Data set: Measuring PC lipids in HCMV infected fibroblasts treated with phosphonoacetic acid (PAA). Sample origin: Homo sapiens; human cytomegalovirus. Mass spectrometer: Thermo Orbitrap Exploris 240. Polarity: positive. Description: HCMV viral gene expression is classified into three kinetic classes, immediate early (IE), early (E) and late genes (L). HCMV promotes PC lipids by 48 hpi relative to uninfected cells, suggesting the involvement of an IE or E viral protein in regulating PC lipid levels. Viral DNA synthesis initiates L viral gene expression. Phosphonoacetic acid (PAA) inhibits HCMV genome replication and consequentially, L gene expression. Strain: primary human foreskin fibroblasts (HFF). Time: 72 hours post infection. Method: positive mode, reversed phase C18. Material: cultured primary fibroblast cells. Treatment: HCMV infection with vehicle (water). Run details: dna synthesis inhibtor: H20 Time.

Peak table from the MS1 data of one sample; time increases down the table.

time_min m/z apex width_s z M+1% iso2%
7.92 452.3642 7.3e5 854 - - -
7.92 653.6554 5.8e5 4 - - -
7.92 1541.1412 4.8e5 8 1 124 -
7.92 704.5789 4.5e5 8 - - -
7.92 814.5334 3.7e5 10 - - -
7.92 1563.1173 3.2e5 6 - - -
7.92 629.5510 3.2e5 11 - - -
7.92 1123.7899 3.1e5 5 - - -
7.92 1476.1284 2.7e5 4 - - -
7.92 256.0460 2.3e5 15 - - -
7.93 807.6349 6.1e5 12 - - -
7.93 1564.1286 5.4e5 7 - - -
7.93 822.6588 4.4e5 9 - - -
7.93 819.6054 4.4e5 12 - - -
7.93 846.6212 4.1e5 6 - - -
7.93 856.6531 3.8e5 7 - - -
7.93 819.5166 3.4e5 12 - - -
7.95 1031.8074 7.4e5 5 1 34 -
7.95 1073.8557 7.0e5 5 - - -
7.95 558.5090 6.8e5 5 - - -
7.95 1010.6900 6.2e5 4 - - -
7.95 1045.8235 4.2e5 6 - - -
7.95 909.7863 4.1e5 5 - - -
7.95 1387.8794 3.7e5 5 - - -
7.98 738.5431 4.2e5 5 - - -
7.98 1170.7856 3.5e5 5 - - -
7.98 745.5604 3.3e5 12 - - -
7.98 1580.1608 3.0e5 8 - - -
7.98 850.5727 2.4e5 6 - - -
7.99 532.3396 7.0e5 9 1 44 -
7.99 850.6313 3.7e5 11 - - -
7.99 849.6251 3.7e5 10 - - -
7.99 873.7054 3.3e5 7 - - -
7.99 816.5489 3.0e5 9 - - -
7.99 592.5666 2.3e5 5 - - -
7.99 726.5422 1.9e5 6 - - -
8.01 850.6751 3.4e5 4 - - -
8.01 1582.1776 2.6e5 5 - - -
8.01 430.3892 1.9e5 8 - - -
8.03 841.6408 3.0e5 10 - - -
8.04 1576.2247 8.0e5 6 1 92 -
8.04 818.6476 7.0e5 5 - - -
8.04 812.5430 6.3e5 16 1 54 -
8.04 895.5760 5.7e5 9 1 67 -
8.04 806.5672 4.9e5 7 - - -
8.04 804.5901 4.1e5 6 - - -
8.04 743.5764 3.9e5 25 - - -
8.04 784.5583 3.1e5 12 - - -
8.04 918.5417 2.9e5 9 - - -
8.04 214.2165 2.2e5 21 - - -
8.04 875.7206 1.9e5 7 - - -
8.06 773.6523 7.0e5 8 - - -
8.06 640.5873 5.5e5 8 - - -
8.06 962.5478 4.9e5 11 1 48 -
8.06 800.1079 4.7e5 7 - - -
8.06 504.3083 4.0e5 6 - - -
8.06 889.7359 3.8e5 6 - - -
8.06 878.5855 3.5e5 7 - - -
8.06 237.1638 3.2e5 216 - - -
8.06 202.1802 2.8e5 13 - - -
8.07 626.5717 8.4e5 7 - - -
8.07 777.6187 5.7e5 11 - - -
8.07 589.4805 5.6e5 6 - - -
8.07 212.2009 4.8e5 99 - - -
8.07 549.4872 4.5e5 5 - - -
8.07 568.5663 4.4e5 4 - - -
8.07 1542.1832 4.3e5 7 - - -
8.07 868.5562 3.9e5 6 - - -
8.09 668.6188 8.1e5 7 1 47 -
8.09 480.3085 6.8e5 6 - - -
8.09 811.1002 4.9e5 8 - - -
8.09 704.5578 4.8e5 9 - - -
8.09 819.5171 3.9e5 5 - - -
8.09 785.6250 3.2e5 16 - - -
8.11 257.2667 6.4e5 812 - - -
8.11 532.4357 2.6e5 12 - - -
8.11 799.5425 2.5e5 7 - - -
8.12 1174.7573 8.3e5 4 1 89 -
8.12 822.5991 8.3e5 19 - - -
8.14 784.6209 6.8e5 15 - - -
8.14 972.5885 6.5e5 10 - - -
8.14 960.7332 3.1e5 5 - - -
8.15 803.5748 6.6e5 10 1 48 -
8.15 837.6842 4.3e5 10 - - -
8.17 862.6459 7.5e5 5 - - -
8.17 611.5433 5.6e5 7 - - -
8.17 694.6338 4.6e5 7 - - -
8.17 219.1743 3.3e5 14 - - -
8.17 824.5542 3.0e5 13 - - -
8.17 852.5881 2.9e5 13 - - -
8.19 846.6221 7.7e5 11 1 44 -
8.19 822.5783 6.9e5 5 - - -
8.19 871.6484 5.7e5 6 - - -
8.20 766.6545 8.0e5 5 - - -
8.20 774.5388 6.4e5 6 - - -
8.20 892.6566 5.9e5 7 - - -
8.20 857.7556 5.6e5 4 - - -
8.20 587.5487 5.4e5 5 - - -
8.20 762.5600 5.3e5 6 - - -
8.20 762.5277 3.0e5 18 - - -
8.25 630.6181 5.5e5 4 1 39 -
8.25 968.6380 4.5e5 4 - - -
8.25 854.7189 4.1e5 4 - - -
8.25 1222.9394 3.4e5 4 - - -
8.25 735.5729 2.1e5 19 - - -
8.25 973.5914 1.8e5 11 - - -
8.27 825.6839 5.2e5 9 1 60 -
8.27 648.6288 3.0e5 5 - - -
8.27 367.3765 2.3e5 20 - - -
8.27 718.5375 2.3e5 11 - - -
8.27 918.5423 1.6e5 10 - - -
8.28 761.6236 4.4e5 8 - - -
8.28 785.6519 2.9e5 4 - - -
8.28 809.5876 2.7e5 8 - - -
8.28 745.5591 1.7e5 14 - - -
8.30 824.6152 5.1e5 14 1 84 -
8.30 682.6341 3.5e5 4 - - -
8.30 538.5385 3.2e5 39 - - -
8.30 598.5403 2.9e5 6 - - -
8.30 800.5549 2.4e5 10 - - -
8.30 692.5230 1.6e5 7 - - -
8.30 526.4312 1.4e5 13 - - -
8.30 423.3256 1.1e5 22 - - -
8.31 778.5721 5.6e5 6 1 62 -
8.31 660.5560 4.5e5 5 1 67 -
8.31 945.6255 3.6e5 8 - - -
8.31 862.6293 2.8e5 17 - - -
8.31 490.3890 1.9e5 18 - - -
8.31 702.6020 1.7e5 5 - - -
8.31 823.1307 1.4e5 12 - - -
8.31 603.4961 9.4e4 4 - - -
8.33 1012.7057 5.9e5 5 1 40 -
8.33 1033.8243 5.3e5 5 1 72 -
8.33 1075.8714 4.6e5 3 1 69 -
8.33 1061.8558 3.3e5 5 - - -
8.33 614.5871 1.9e5 5 - - -
8.33 719.5788 1.7e5 12 - - -
8.33 933.6350 1.7e5 12 - - -
8.33 430.3891 1.5e5 40 - - -
8.33 206.1903 1.1e5 6 - - -
8.34 872.6380 5.2e5 24 - - -
8.34 750.6256 4.0e5 15 - - -
8.34 812.6707 3.5e5 8 - - -
8.34 786.6818 3.5e5 4 - - -
8.34 632.5978 3.4e5 6 1 38 -
8.34 808.6641 3.4e5 4 - - -
8.34 636.5562 3.3e5 9 - - -
8.34 1047.8389 3.3e5 5 - - -
8.34 769.5558 2.5e5 11 - - -
8.34 823.1609 2.4e5 6 - - -
8.34 436.3419 1.8e5 17 - - -
8.34 678.6033 1.6e5 8 - - -
8.34 773.5920 1.6e5 17 - - -
8.34 720.6502 1.6e5 8 - - -
8.34 698.2542 1.1e5 6 - - -
8.36 796.5837 6.2e5 8 1 39 -
8.36 836.1682 6.2e5 8 - - -
8.36 868.6037 2.5e5 12 - - -
8.36 895.6257 2.1e5 10 1 48 -
8.36 893.6251 1.8e5 12 - - -
8.38 1022.7468 6.7e5 5 1 52 -
8.38 858.6802 6.3e5 6 1 38 -
8.38 614.5349 5.3e5 6 1 48 -
8.38 903.6532 4.2e5 8 1 57 -
8.38 786.6349 3.1e5 13 - - -
8.38 920.6435 3.1e5 14 - - -
8.38 1108.6196 3.0e5 11 - - -
8.38 837.7017 2.8e5 4 - - -
8.38 656.5828 2.6e5 6 - - -
8.38 698.6289 2.4e5 6 - - -
8.38 695.7021 2.2e5 4 1 59 -
8.38 564.4257 1.9e5 14 - - -
8.38 818.5910 1.8e5 14 - - -
8.38 670.5973 1.5e5 5 - - -
8.39 828.6474 8.0e5 12 1 59 20
8.39 576.5713 6.5e5 5 1 56 -
8.39 830.7071 5.1e5 5 1 47 -
8.39 852.6898 3.2e5 5 1 58 -
8.39 838.6817 2.8e5 25 - - -
8.39 863.6349 2.0e5 10 - - -
8.39 684.6138 1.9e5 6 - - -
8.39 965.6255 1.8e5 12 - - -
8.39 592.4571 1.6e5 31 - - -
8.39 1056.6196 1.5e5 10 - - -
8.39 230.2115 1.2e5 24 - - -
8.41 806.6064 7.5e5 9 1 49 -
8.41 885.7861 3.2e5 5 - - -
8.41 828.5862 2.5e5 5 - - -
8.41 890.6633 2.3e5 14 - - -
8.41 987.6156 1.9e5 12 - - -
8.41 1039.6297 1.5e5 8 - - -
8.41 611.1845 1.1e5 55 - - -
8.41 934.6390 9.9e4 13 - - -
8.42 811.6666 4.7e5 16 - - -
8.42 899.8020 4.4e5 5 1 51 -
8.42 857.7555 3.1e5 5 1 43 -
8.42 780.6716 2.9e5 6 - - -
8.42 844.5790 1.3e5 5 - - -
8.42 394.3465 9.5e4 10 - - -
8.42 707.5424 7.7e4 8 - - -
8.42 625.2371 7.0e4 8 - - -
8.44 551.5030 6.1e5 6 1 52 -
8.44 642.6030 5.4e5 5 1 31 -
8.44 591.4958 5.3e5 6 1 58 -
8.44 656.6183 4.7e5 5 - - -
8.44 313.2739 4.2e5 4 - - -
8.44 1107.6156 4.0e5 12 - - -
8.44 679.6704 3.8e5 6 1 40 -
8.44 693.6861 3.6e5 7 1 46 -
8.44 658.5538 1.6e5 7 - - -
8.44 763.5308 1.0e5 16 - - -
8.44 687.2018 9.1e4 12 - - -
8.44 612.1826 8.5e4 22 - - -
8.46 721.7180 8.2e5 8 1 47 13
8.46 822.5985 7.7e5 7 1 43 -
8.46 642.5793 5.5e5 6 1 50 -
8.46 707.7020 4.8e5 7 1 59 -
8.46 921.6458 1.7e5 17 - - -
8.46 664.6348 1.6e5 5 - - -
8.46 610.6245 1.5e5 33 - - -
8.46 518.3837 1.2e5 13 - - -
8.47 926.8217 2.0e5 4 - - -
8.47 1243.5912 1.7e5 11 - - -
8.47 976.7667 1.3e5 4 - - -
8.49 551.5507 2.4e5 5 - - -
8.49 883.7706 1.5e5 4 - - -
8.49 834.5238 1.3e5 12 - - -
8.49 666.4631 7.0e4 4 - - -
8.50 866.6630 8.2e5 19 1 61 -
8.50 603.5903 6.4e5 8 - - -
8.50 828.2991 1.3e5 4 - - -
8.50 848.6164 1.3e5 9 - - -
8.50 1032.8574 1.1e5 4 - - -
8.50 838.5603 1.1e5 9 - - -
8.50 791.6921 9.5e4 7 - - -
8.50 482.4047 9.0e4 11 - - -
8.50 792.5899 9.0e4 6 - - -
8.50 712.4856 8.6e4 14 - - -
8.52 804.5867 6.0e5 8 1 59 -
8.52 888.6457 8.8e4 8 - - -
8.52 311.2344 8.0e4 12 - - -
8.52 205.0858 7.1e4 9 - - -
8.54 633.4853 6.8e5 5 1 39 -
8.54 1186.8166 3.8e5 5 1 55 -
8.54 1007.7884 3.6e5 5 1 82 -
8.54 339.2892 3.5e5 6 - - -
8.54 861.6814 2.5e5 10 1 71 -
8.54 595.5289 2.1e5 5 - - -
8.54 536.3707 1.8e5 6 - - -
8.54 1010.7482 1.6e5 5 - - -
8.54 816.5776 1.2e5 10 - - -
8.54 732.5872 1.0e5 7 - - -
8.54 422.3265 1.0e5 19 - - -
8.54 762.6339 1.0e5 17 - - -
8.54 678.6032 9.8e4 4 - - -
8.55 684.5694 5.7e5 5 1 43 -
8.55 850.6333 3.8e5 4 - - -
8.55 1058.8726 3.5e5 4 1 77 -
8.55 1164.8326 2.9e5 5 1 76 -
8.55 761.7132 1.3e5 4 - - -
8.55 962.5453 1.2e5 10 - - -
8.55 294.9388 1.2e5 12 - - -
8.57 690.6505 5.6e5 6 1 51 -
8.57 825.6551 5.5e5 25 - - -
8.57 808.6206 3.9e5 15 1 47 -
8.57 823.6663 3.2e5 11 - - -
8.57 959.6396 1.3e5 6 - - -
8.57 814.5591 1.2e5 22 - - -
8.57 240.2321 9.3e4 16 - - -
8.57 640.6240 9.2e4 5 - - -
8.57 248.0256 9.1e4 8 - - -
8.57 818.7080 8.2e4 5 - - -
8.57 535.5079 7.6e4 8 - - -
8.58 453.3669 7.1e4 10 - - -
8.60 827.6351 2.4e5 13 - - -
8.60 803.5737 1.1e5 9 - - -
8.62 780.5890 5.5e5 8 1 40 -
8.62 666.6391 3.1e5 4 - - -
8.62 622.6128 2.9e5 5 - - -
8.62 608.5975 2.5e5 4 - - -
8.62 618.5456 2.5e5 5 - - -
8.62 849.6829 2.2e5 10 - - -
8.62 216.1958 1.6e5 23 - - -
8.62 660.5920 1.3e5 5 - - -
8.62 830.6028 1.2e5 22 - - -
8.62 1033.8037 1.2e5 9 1 98 -
8.62 274.2740 1.2e5 24 - - -
8.62 709.7150 1.1e5 7 - - -
8.62 590.5871 1.0e5 5 - - -
8.62 590.4780 8.5e4 12 - - -
8.63 632.6337 7.2e5 5 1 50 -
8.63 650.6441 5.8e5 4 1 35 -
8.63 856.7343 5.2e5 5 1 48 -
8.63 1225.9595 4.9e5 5 - - -
8.63 892.6381 2.5e5 5 - - -
8.63 902.6665 2.1e5 4 - - -
8.63 686.5717 2.1e5 7 - - -
8.63 919.6573 2.0e5 4 - - -
8.63 1455.2166 1.7e5 4 - - -
8.63 665.5824 1.3e5 4 - - -
8.63 799.6684 9.1e4 10 - - -
8.63 704.5782 8.4e4 12 - - -
8.63 562.4463 8.1e4 5 - - -
8.63 601.5192 7.4e4 8 - - -
8.63 642.6027 6.6e4 8 - - -
8.65 643.5272 7.3e5 8 1 43 -
8.65 694.6343 6.4e5 6 1 50 -
8.65 708.6500 5.7e5 8 1 53 -
8.65 603.5348 3.4e5 7 1 51 -
8.65 848.6532 2.5e5 20 1 44 -
8.65 710.7155 1.2e5 4 - - -
8.65 217.1070 9.2e4 26 - - -
8.66 721.7179 3.6e5 6 1 56 -
8.66 699.2561 2.5e5 5 - - -
8.66 693.6863 2.1e5 5 1 65 -
8.66 700.2528 2.0e5 9 - - -
8.66 659.5013 2.0e5 9 - - -
8.66 778.5540 1.9e5 33 - - -
8.66 802.5701 1.8e5 7 - - -
8.66 692.5231 1.0e5 17 - - -
8.66 701.4093 1.0e5 39 - - -
8.66 489.3133 9.9e4 16 - - -
8.66 447.3468 8.5e4 20 - - -
8.68 939.8332 7.3e5 5 1 68 -
8.68 735.7337 6.6e5 5 1 71 -
8.68 897.7864 6.4e5 5 1 61 -
8.68 667.6902 6.3e5 8 1 23 -
8.68 876.6685 5.5e5 5 1 63 18
8.68 656.5960 4.2e5 6 1 60 -
8.68 820.7022 4.0e5 5 1 53 -
8.68 911.8024 4.0e5 4 1 64 -
8.68 707.7029 3.5e5 5 - - -
8.68 925.8178 3.2e5 5 1 75 -
8.68 875.6565 2.3e5 32 - - -
8.68 698.2544 2.3e5 6 - - -
8.68 813.5448 1.6e5 18 - - -
8.68 615.5797 1.4e5 5 - - -
8.68 1000.6203 1.0e5 13 - - -
8.68 687.2013 8.0e4 10 - - -
8.70 784.6212 8.0e5 9 1 57 -
8.70 704.6184 6.1e5 6 1 46 -
8.70 746.6654 5.6e5 6 1 40 -
8.70 806.6030 3.1e5 7 - - -
8.70 718.6342 3.0e5 9 1 46 -
8.70 864.6476 2.8e5 14 1 59 -
8.70 730.6133 2.7e5 5 1 49 -
8.70 812.6166 2.6e5 11 - - -
8.70 732.6496 2.4e5 5 1 54 -
8.70 896.6368 2.1e5 23 - - -
8.70 684.5046 1.2e5 5 - - -
8.70 341.3050 1.2e5 4 - - -
8.70 916.6786 1.0e5 14 - - -
8.70 282.2792 6.1e4 6 - - -
8.71 667.5268 4.4e5 7 1 52 -
8.71 672.6289 2.1e5 8 - - -
8.71 644.5612 1.5e5 5 - - -
8.71 673.6327 1.5e5 6 - - -
8.71 971.6419 1.4e5 9 - - -
8.71 684.6467 1.1e5 15 - - -
8.71 834.5236 1.1e5 48 - - -
8.71 694.6114 7.7e4 4 - - -
8.73 828.5843 1.2e5 7 - - -
8.73 362.9263 1.1e5 9 - - -
8.73 918.6168 9.6e4 13 - - -
8.73 918.5411 6.1e4 4 - - -
8.74 548.5036 4.0e5 5 1 46 -
8.74 850.6672 3.8e5 13 1 59 -
8.74 900.6686 1.9e5 27 - - -
8.74 836.6699 1.8e5 13 - - -
8.74 629.5503 1.1e5 6 - - -
8.74 788.6478 1.1e5 8 - - -
8.74 226.1995 9.3e4 17 - - -
8.76 1002.7807 3.2e5 5 1 50 -
8.76 1024.7647 2.1e5 5 1 74 -
8.76 807.6071 1.9e5 8 - - -
8.76 590.5508 1.0e5 7 - - -
8.76 708.4939 8.9e4 6 - - -
8.76 570.4572 7.6e4 11 - - -
8.78 874.6530 4.8e5 24 - - -
8.78 892.6792 4.1e5 18 1 60 -
8.78 706.6125 2.2e5 4 1 57 -
8.78 626.5717 1.9e5 5 - - -
8.78 779.5926 8.8e4 6 - - -
8.78 734.6648 7.6e4 11 - - -
8.78 210.1852 7.0e4 6 - - -
8.79 853.6531 4.1e5 15 1 59 -
8.79 660.6305 3.4e5 6 1 47 -
8.79 824.6140 3.0e5 7 1 50 -
8.79 642.6182 1.9e5 5 - - -
8.79 1110.6365 1.7e5 12 - - -
8.79 916.8359 1.2e5 4 - - -
8.79 761.7494 1.2e5 4 - - -
8.79 425.4466 9.3e4 24 - - -
8.79 682.6108 9.3e4 7 - - -
8.79 444.4045 7.4e4 23 - - -
8.81 838.1833 1.9e5 8 - - -
8.81 742.5385 6.0e4 8 - - -
8.83 826.6679 5.2e5 22 - - -
8.83 834.6367 2.5e5 6 - - -
8.83 905.6695 2.5e5 8 - - -
